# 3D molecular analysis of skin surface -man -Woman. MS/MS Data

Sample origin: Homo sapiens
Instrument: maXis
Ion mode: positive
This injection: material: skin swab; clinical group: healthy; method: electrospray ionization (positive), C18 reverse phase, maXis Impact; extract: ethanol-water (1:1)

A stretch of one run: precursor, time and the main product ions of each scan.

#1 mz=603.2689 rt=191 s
above 30% of base peak | 167.067; 201.249; 216.107; 301.031; 365.090; 511.156; 548.647; 588.986; 594.325; 600.309

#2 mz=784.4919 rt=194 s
above 30% of base peak | 248.061; 256.077; 401.155; 540.057; 702.696; 756.901; 760.733; 767.460; 781.284; 781.556

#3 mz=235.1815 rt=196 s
above 30% of base peak | 155.105; 175.144; 208.070; 235.180
10-30% | 105.073; 119.084; 133.099; 157.067; 194.122; 233.080

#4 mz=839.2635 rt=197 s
above 30% of base peak | 124.083; 169.051; 181.051; 295.079; 313.090; 343.099; 496.319; 585.750; 646.603; 711.397

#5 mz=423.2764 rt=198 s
above 30% of base peak | 177.109; 205.084; 414.758; 415.259; 417.236; 417.737; 421.214; 423.273
10-30% | 181.052; 377.190

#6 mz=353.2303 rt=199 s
above 30% of base peak | 351.170; 351.294; 353.228
10-30% | 159.910; 235.087; 277.100; 297.162; 323.070; 333.087; 351.213

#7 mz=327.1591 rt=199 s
above 30% of base peak | 167.107; 201.176; 221.977; 257.174; 266.117; 267.152; 269.125; 274.061; 291.192; 325.195

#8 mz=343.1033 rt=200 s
above 30% of base peak | 123.043; 155.108; 165.139; 181.049; 218.160; 257.152; 267.155; 275.153; 281.033; 325.089

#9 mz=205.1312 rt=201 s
above 30% of base peak | 178.117; 205.128
10-30% | 136.084; 144.987; 158.983; 171.009; 179.118; 187.152

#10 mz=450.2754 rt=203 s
above 30% of base peak | 133.084; 210.108; 265.161; 353.220; 429.897; 450.270
10-30% | 124.079; 243.147; 278.078; 439.757

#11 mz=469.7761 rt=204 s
above 30% of base peak | 411.142; 451.263; 458.771; 458.807; 461.275; 462.736; 467.267; 467.300; 469.774
10-30% | 320.699

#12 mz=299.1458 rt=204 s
above 30% of base peak | 105.071; 123.854; 181.068; 196.074; 209.117; 229.126; 279.195; 284.191; 297.169; 299.147

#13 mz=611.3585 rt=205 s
above 30% of base peak | 205.053; 217.082; 271.100; 331.127; 449.071; 547.175; 556.230; 568.638; 608.821; 609.196

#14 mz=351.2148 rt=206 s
above 30% of base peak | 351.213
10-30% | 349.182; 349.202
below 10% | 167.102; 236.077; 243.057; 245.021; 248.034; 337.124; 349.151

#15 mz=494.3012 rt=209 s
above 30% of base peak | 133.083; 199.123; 265.162; 494.300
10-30% | 146.096; 177.114; 254.139; 277.101; 450.278; 492.508

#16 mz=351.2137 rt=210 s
above 30% of base peak | 351.213
10-30% | 101.959; 286.087; 289.101; 293.135; 310.107; 319.101; 349.150; 349.197
below 10% | 245.049

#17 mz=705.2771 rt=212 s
above 30% of base peak | 137.060; 181.048; 343.103
10-30% | 137.029; 182.053; 253.007; 284.088; 325.091; 345.170; 688.431

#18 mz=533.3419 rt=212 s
above 30% of base peak | 129.098; 133.081; 176.063; 267.049; 331.813; 452.235; 524.824; 525.834; 527.305; 533.336

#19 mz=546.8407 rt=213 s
above 30% of base peak | 221.140; 265.162; 538.325; 546.836
10-30% | 177.116; 232.124; 321.163; 434.237; 524.827; 545.173

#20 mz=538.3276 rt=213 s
above 30% of base peak | 133.080; 538.323
10-30% | 146.099; 199.125; 243.155; 285.061; 433.271; 480.063; 487.197; 536.308

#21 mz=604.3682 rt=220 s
above 30% of base peak | 265.160; 604.364
10-30% | 156.096; 181.050; 222.120; 361.158; 401.072; 468.470; 594.777; 601.323

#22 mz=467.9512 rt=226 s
above 30% of base peak | 155.097; 177.107; 199.125; 221.139; 258.164; 265.165; 279.837; 461.918; 465.243; 466.252

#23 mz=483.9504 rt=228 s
above 30% of base peak | 133.087; 300.182; 316.978; 323.149; 421.164; 430.747; 441.143; 481.176; 481.251; 482.280

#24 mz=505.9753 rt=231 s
above 30% of base peak | 155.099; 177.114; 199.123; 221.138; 243.150; 265.166; 287.178; 323.868; 504.311
10-30% | 309.189

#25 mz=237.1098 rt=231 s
above 30% of base peak | 107.080; 177.004; 185.007; 237.110
10-30% | 105.065; 122.073; 135.044; 143.062; 186.056; 235.130

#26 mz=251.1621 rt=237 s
above 30% of base peak | 249.145; 251.161
10-30% | 138.044; 150.910; 192.101; 203.074; 206.119; 232.965; 235.133; 249.098

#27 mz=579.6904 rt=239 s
above 30% of base peak | 133.083; 133.102; 177.110; 221.139; 243.156; 265.166; 313.030; 391.107; 521.658; 577.328

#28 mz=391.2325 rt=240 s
above 30% of base peak | 153.067; 245.141; 356.164; 373.224; 375.226; 389.204
10-30% | 149.027; 315.192; 345.203; 354.127

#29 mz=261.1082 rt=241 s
above 30% of base peak | 261.112
10-30% | 97.127; 130.081; 132.066; 148.110; 174.990; 185.129; 203.142; 221.112; 223.061

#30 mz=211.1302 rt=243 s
above 30% of base peak | 211.131
10-30% | 81.879; 106.039; 113.059; 128.053; 141.091; 152.998; 170.980; 175.095; 177.063

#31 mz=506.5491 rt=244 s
above 30% of base peak | 133.085; 177.107; 243.147; 265.163; 279.840; 313.135; 316.847; 500.802; 501.273; 504.061

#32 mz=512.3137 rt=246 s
above 30% of base peak | 98.009; 133.085; 175.101; 199.120; 265.165; 323.857; 367.890; 405.163; 501.862; 503.321

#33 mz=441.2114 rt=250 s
above 30% of base peak | 441.209
below 10% | 135.065; 135.081; 177.057; 188.038; 279.191; 321.059; 352.130; 388.160; 439.243

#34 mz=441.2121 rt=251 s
above 30% of base peak | 441.212
10-30% | 235.133; 251.092; 287.124; 318.216; 349.015; 399.236; 412.208; 430.405; 439.227

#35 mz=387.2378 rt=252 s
above 30% of base peak | 108.090; 119.084; 194.073; 247.066; 251.095; 253.150; 359.948; 385.258; 385.297; 387.235

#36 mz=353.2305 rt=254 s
above 30% of base peak | 353.229
10-30% | 201.057; 351.214; 351.290
below 10% | 166.028; 168.065; 177.132; 222.096; 227.112; 259.173

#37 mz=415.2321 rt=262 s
above 30% of base peak | 167.081; 227.124; 260.167; 357.084; 377.228; 415.228
10-30% | 122.069; 171.107; 257.095; 397.227

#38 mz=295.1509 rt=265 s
above 30% of base peak | 160.132; 161.136; 293.241; 295.149
10-30% | 107.068; 109.033; 130.998; 142.126; 208.042; 253.090

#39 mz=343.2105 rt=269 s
above 30% of base peak | 115.089; 127.073; 241.066; 311.219; 325.207; 327.179; 341.176; 343.208
10-30% | 192.151; 323.134

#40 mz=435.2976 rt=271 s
above 30% of base peak | 127.033; 241.096; 255.229; 262.171; 376.653; 415.266; 417.229; 433.176; 433.216; 433.245

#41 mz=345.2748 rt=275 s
above 30% of base peak | 226.216; 238.056; 239.955; 255.158; 278.092; 290.144; 298.169; 303.183; 325.206; 343.143

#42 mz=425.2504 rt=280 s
above 30% of base peak | 215.119; 299.762; 354.202; 368.192; 394.819; 425.252
10-30% | 191.142; 276.124; 277.008; 349.160

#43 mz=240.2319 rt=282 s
above 30% of base peak | 240.232
10-30% | 110.953; 137.054; 198.103; 214.053; 222.084
below 10% | 114.001; 168.982; 183.098; 200.127

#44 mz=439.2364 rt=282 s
above 30% of base peak | 140.987; 237.029; 246.082; 247.226; 261.096; 379.978; 402.300; 426.677; 436.273; 437.251

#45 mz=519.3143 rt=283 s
above 30% of base peak | 115.002; 291.206; 299.814; 364.110; 401.467; 462.977; 505.517; 517.263; 517.318; 517.367

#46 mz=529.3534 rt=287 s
above 30% of base peak | 133.083; 202.910; 202.963; 224.132; 237.151; 249.180; 472.120; 526.294; 527.333; 529.350

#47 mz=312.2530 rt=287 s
above 30% of base peak | 95.088; 105.069; 130.999; 149.060; 150.053; 167.104; 177.158; 221.036; 277.212; 312.251

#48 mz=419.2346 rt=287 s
above 30% of base peak | 284.195; 401.257; 419.240
10-30% | 109.102; 134.102; 227.128; 231.128; 353.427; 409.070; 417.175

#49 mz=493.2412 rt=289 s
above 30% of base peak | 493.242
10-30% | 222.146; 386.730; 402.216; 402.659; 405.247; 421.153; 490.003; 491.242; 491.307

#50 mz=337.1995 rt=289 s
above 30% of base peak | 158.965; 195.066; 212.204; 239.077; 275.205; 298.271; 335.190; 335.218; 335.311; 337.196

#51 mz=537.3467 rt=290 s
above 30% of base peak | 194.086; 212.216; 335.193; 352.190; 467.315; 518.324; 534.324; 534.334; 535.294; 535.325

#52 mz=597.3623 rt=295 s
above 30% of base peak | 595.324; 595.372; 597.358
10-30% | 137.059; 279.151; 355.232; 364.656; 391.236; 595.302; 595.336

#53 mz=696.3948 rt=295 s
above 30% of base peak | 141.870; 167.145; 229.156; 245.043; 338.265; 573.122; 683.016; 693.907; 694.397; 694.454

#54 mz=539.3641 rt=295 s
above 30% of base peak | 143.110; 236.150; 331.194; 337.164; 351.036; 368.161; 528.424; 536.323; 537.305; 537.336

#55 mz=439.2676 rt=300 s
above 30% of base peak | 254.113; 265.958; 270.279; 289.108; 301.141; 307.191; 322.251; 333.960; 395.175; 437.284

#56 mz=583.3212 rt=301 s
above 30% of base peak | 134.118; 217.076; 217.100; 239.116; 269.099; 329.942; 391.204; 397.163; 401.227; 581.347

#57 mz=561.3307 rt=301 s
above 30% of base peak | 348.743; 359.227; 373.217; 385.244; 387.236; 525.302; 543.315; 544.319; 559.250; 561.329

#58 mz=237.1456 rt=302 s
above 30% of base peak | 135.018; 135.118; 194.974; 210.136; 237.144
10-30% | 149.104; 176.999; 208.001; 235.102

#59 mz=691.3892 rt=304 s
above 30% of base peak | 171.100; 335.197; 359.019; 365.192; 401.258; 483.290; 657.013; 687.569; 689.338; 691.386

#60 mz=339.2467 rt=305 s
above 30% of base peak | 183.098; 184.117; 184.139; 239.064; 245.009; 281.174; 313.181; 330.669; 337.108; 337.195

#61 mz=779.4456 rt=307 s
above 30% of base peak | 109.066; 181.103; 298.158; 308.116; 351.216; 485.287; 553.305; 590.383; 775.754; 777.460

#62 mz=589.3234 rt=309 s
above 30% of base peak | 227.127; 243.109; 347.314; 352.294; 389.195; 397.224; 401.215; 402.224; 523.672; 553.306

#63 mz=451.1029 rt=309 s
above 30% of base peak | 227.124; 257.870; 329.970; 363.172; 390.241; 405.231; 413.246; 432.347; 449.252; 449.290

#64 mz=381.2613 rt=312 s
above 30% of base peak | 381.261
10-30% | 93.065; 203.068; 275.106; 303.159; 313.206; 322.205; 331.766; 333.203; 365.193

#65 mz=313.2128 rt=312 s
above 30% of base peak | 138.095; 161.098; 254.027; 266.094; 268.163; 270.158; 280.266; 295.196; 311.172; 311.257

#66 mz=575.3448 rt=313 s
above 30% of base peak | 227.126; 245.137; 369.222; 387.235; 388.247; 399.230; 415.228; 539.329; 540.314; 557.331

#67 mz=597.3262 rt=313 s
above 30% of base peak | 595.341; 597.326
10-30% | 111.081; 135.081; 171.102; 267.140; 268.262; 309.207; 413.951; 594.347

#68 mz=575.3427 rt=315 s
above 30% of base peak | 152.076; 227.128; 251.121; 387.235; 439.256; 537.349; 541.256; 557.312; 559.334; 572.926

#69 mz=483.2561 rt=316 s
above 30% of base peak | 483.256
10-30% | 113.076; 161.030; 286.275; 362.141; 408.700; 412.208; 428.318; 460.705; 481.256

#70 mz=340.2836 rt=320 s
above 30% of base peak | 155.106; 340.280
10-30% | 115.030; 153.023; 181.119; 191.005; 257.129; 286.225; 299.024; 338.191

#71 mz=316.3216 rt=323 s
above 30% of base peak | 300.283; 316.319
10-30% | 124.118; 150.073; 195.130; 264.147; 282.279; 283.039; 300.326; 314.186

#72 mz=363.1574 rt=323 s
above 30% of base peak | 232.079; 253.264; 290.171; 295.128; 299.827; 316.178; 326.262; 344.315; 345.325; 361.173

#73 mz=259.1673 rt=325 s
above 30% of base peak | 95.086; 110.037; 129.053; 161.131; 169.158; 170.164; 190.071; 197.190; 218.192; 243.193

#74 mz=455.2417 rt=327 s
above 30% of base peak | 455.240
10-30% | 142.095; 183.136; 185.961; 195.091; 211.061; 341.210; 425.682; 453.246; 453.275

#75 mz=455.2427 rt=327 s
above 30% of base peak | 107.072; 203.029; 223.090; 332.691; 345.144; 399.196; 455.245
10-30% | 181.084; 418.298; 453.221

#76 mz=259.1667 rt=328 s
above 30% of base peak | 100.991; 107.051; 109.941; 130.997; 153.097; 191.018; 209.116; 219.136; 223.048; 238.228

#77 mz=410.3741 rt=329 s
above 30% of base peak | 127.073; 152.147; 196.177; 277.136; 327.099; 392.307; 410.374
10-30% | 143.067; 269.268; 398.663

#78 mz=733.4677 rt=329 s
above 30% of base peak | 133.115; 318.905; 420.238; 437.189; 437.514; 481.266; 599.337; 686.140; 730.950; 731.463

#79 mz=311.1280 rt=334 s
above 30% of base peak | 142.936; 204.088; 253.219; 309.201; 311.126
10-30% | 99.080; 117.066; 214.766; 229.084; 293.200

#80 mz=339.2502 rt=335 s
above 30% of base peak | 337.104
10-30% | 299.178; 339.246
below 10% | 182.098; 229.126; 239.043; 281.168; 283.045; 317.187; 337.308

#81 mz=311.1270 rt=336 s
above 30% of base peak | 309.206; 311.123
10-30% | 142.941; 159.011; 160.134; 207.184; 227.178; 258.206; 267.114; 284.165

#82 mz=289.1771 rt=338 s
above 30% of base peak | 118.971; 140.119; 146.121; 177.028; 249.003; 269.201; 273.222; 287.165; 289.177
10-30% | 261.147

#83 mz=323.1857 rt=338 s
above 30% of base peak | 323.182
10-30% | 91.056; 229.183; 259.205; 261.137; 263.032; 265.218; 300.154; 305.216; 307.184

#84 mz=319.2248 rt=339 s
above 30% of base peak | 105.110; 147.111; 175.151; 194.086; 207.950; 282.276; 301.217; 317.172; 317.320; 319.222

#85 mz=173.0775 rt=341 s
above 30% of base peak | 128.849; 173.077
10-30% | 100.085; 130.006; 130.959

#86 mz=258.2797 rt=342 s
above 30% of base peak | 256.298; 258.278
below 10% | 96.092; 131.000; 136.015; 173.058; 231.113; 232.995; 255.989; 256.036

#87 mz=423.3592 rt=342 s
above 30% of base peak | 320.293; 423.354
10-30% | 135.012; 139.070; 241.133; 266.113; 321.298; 375.194; 414.169; 421.226

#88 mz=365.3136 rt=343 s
above 30% of base peak | 105.067; 177.121; 289.209; 306.208; 363.213; 365.312
10-30% | 112.010; 145.095; 162.206; 344.364

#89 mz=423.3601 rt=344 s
above 30% of base peak | 91.066; 203.137; 249.078; 290.005; 306.173; 320.298; 337.117; 364.269; 421.270; 423.356

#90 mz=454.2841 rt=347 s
above 30% of base peak | 255.229; 319.674; 421.374; 449.240; 454.279
10-30% | 152.998; 159.114; 213.151; 374.235; 451.296

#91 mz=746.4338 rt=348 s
above 30% of base peak | 746.435
10-30% | 393.112; 410.029; 437.199; 485.305; 608.027; 727.421; 736.931; 743.414; 744.449

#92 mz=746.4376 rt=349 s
above 30% of base peak | 713.425; 743.976; 744.458; 746.431
10-30% | 121.082; 167.065; 473.211; 650.998; 743.432; 743.927

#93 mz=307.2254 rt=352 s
above 30% of base peak | 78.056; 141.121; 193.117; 193.136; 201.099; 204.108; 212.236; 218.157; 277.004; 301.089

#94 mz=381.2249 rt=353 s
above 30% of base peak | 121.103; 156.075; 260.035; 282.272; 289.152; 290.150; 301.082; 309.189; 317.173; 378.327

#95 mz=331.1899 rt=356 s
above 30% of base peak | 331.186
10-30% | 98.987; 155.919; 185.180; 217.182; 289.154; 293.200; 313.186; 329.194
below 10% | 271.202

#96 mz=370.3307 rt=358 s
above 30% of base peak | 109.102; 135.118; 272.170; 282.255; 309.203; 325.241; 336.327; 365.931; 368.316; 370.329

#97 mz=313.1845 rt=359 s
above 30% of base peak | 123.120; 221.193; 275.205; 293.268; 298.308; 311.184; 313.181
10-30% | 218.060; 251.212; 296.302

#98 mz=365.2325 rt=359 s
above 30% of base peak | 325.139; 365.227
10-30% | 183.036; 225.116; 256.237; 256.976; 283.283; 363.223; 363.255; 363.314

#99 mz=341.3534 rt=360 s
above 30% of base peak | 296.291; 339.199; 341.352
10-30% | 129.107; 227.145; 261.160; 298.161; 307.257; 312.182; 339.278

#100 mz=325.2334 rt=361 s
above 30% of base peak | 89.953; 119.082; 121.092; 145.049; 177.002; 251.064; 267.205; 284.027; 305.136; 325.232
